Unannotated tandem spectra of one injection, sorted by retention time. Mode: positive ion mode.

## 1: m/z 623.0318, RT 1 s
287.948:42 289.944:43 331.954:113 351.959:84 353.956:51 393.971:194 413.976:126 415.973:112 455.987:182 457.980:46 475.993:218 477.988:361 540.006:941 541.009:114 558.017:298 623.032:999

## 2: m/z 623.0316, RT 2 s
289.945:50 290.927:37 329.958:37 331.954:95 351.959:65 353.956:39 393.972:185 395.966:37 413.977:106 415.972:112 455.988:158 457.983:46 475.993:182 477.989:310 478.990:35 540.006:859 541.012:89 558.016:264 623.031:999

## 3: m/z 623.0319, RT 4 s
269.936:43 287.947:40 289.943:62 290.929:40 329.959:43 331.956:92 351.960:77 373.965:49 393.970:189 413.975:113 415.971:124 455.987:180 457.983:55 475.993:205 477.990:344 540.006:894 541.009:109 558.016:313 623.032:999

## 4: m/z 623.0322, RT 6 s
287.948:37 289.943:50 290.927:44 329.960:35 331.953:104 351.962:65 393.969:184 413.977:104 415.973:116 455.987:177 457.985:59 475.993:199 477.990:346 478.991:48 540.006:851 541.008:104 558.017:295 623.032:999

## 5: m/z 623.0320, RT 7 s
269.937:42 287.948:36 289.943:61 290.928:39 329.957:38 331.953:85 351.962:87 353.956:37 393.971:168 395.968:37 413.977:116 415.974:137 455.987:159 457.984:52 475.994:197 477.989:334 478.986:37 540.006:836 541.007:111 558.016:293 623.032:999

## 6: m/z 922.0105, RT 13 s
191.078:738 200.040:67 207.049:331 219.084:99 235.058:71 327.055:244 343.026:54 356.082:56 359.165:472 360.167:90 387.171:104 427.152:654 428.151:106 437.114:57 443.128:179 527.250:999 528.255:184 537.212:51 543.225:120 544.220:54 555.261:71 595.240:54 663.228:98 695.351:78 731.206:87 763.332:58 831.321:51 922.018:171

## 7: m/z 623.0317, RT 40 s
287.948:37 289.944:46 331.955:82 351.960:61 353.956:42 393.970:161 413.978:106 415.972:100 455.988:143 457.987:58 475.994:168 477.990:300 478.990:44 540.006:795 541.006:102 558.017:251 559.020:40 623.032:999

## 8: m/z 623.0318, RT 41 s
269.938:36 287.947:37 289.944:66 290.927:47 291.938:39 331.955:82 351.960:70 353.954:51 373.963:37 393.971:181 413.977:122 415.973:130 455.988:156 457.983:44 475.994:192 477.990:324 540.005:786 541.008:98 558.016:274 559.018:38 623.033:999

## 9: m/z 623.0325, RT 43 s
269.937:40 287.949:35 289.944:60 331.954:81 351.959:69 353.957:35 373.966:34 393.970:167 413.978:113 415.972:103 455.987:174 457.985:60 475.993:205 477.990:300 478.993:39 540.006:736 541.009:81 558.017:289 559.018:41 623.032:999

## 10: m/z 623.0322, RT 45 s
289.942:63 290.928:41 331.954:93 351.960:80 353.959:39 393.972:173 395.966:41 413.976:110 415.972:126 455.988:178 457.981:62 475.993:140 477.989:322 540.006:878 541.009:99 558.016:293 623.033:999

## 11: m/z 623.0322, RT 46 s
269.938:44 287.947:39 289.943:69 331.954:110 351.961:77 353.955:44 373.963:40 393.971:204 395.966:38 413.977:123 415.972:104 455.988:167 457.983:47 475.993:175 477.989:347 478.987:39 540.006:848 541.009:107 558.017:287 623.033:999

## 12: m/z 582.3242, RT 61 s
84.083:108 129.103:999 169.137:53 215.139:567 216.141:91 240.104:57 240.136:290 351.167:98 368.195:74 465.248:53 582.323:506

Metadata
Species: Escherichia coli
Instrument: impact HD
Preparation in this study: Dried culture extracted with methanol-water (4:1); UltiMate 3000 UPLC, Kinetex C18 1.7 um 50x2.1 mm column, Bruker maXis Impact Q-TOF, ESI positive mode.
Genotype: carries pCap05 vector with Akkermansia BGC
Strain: BL21
Extract: methanol-water (4:1)
Data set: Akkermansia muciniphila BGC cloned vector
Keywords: Gut microbiome, Akkermansia muciniphila
Accession: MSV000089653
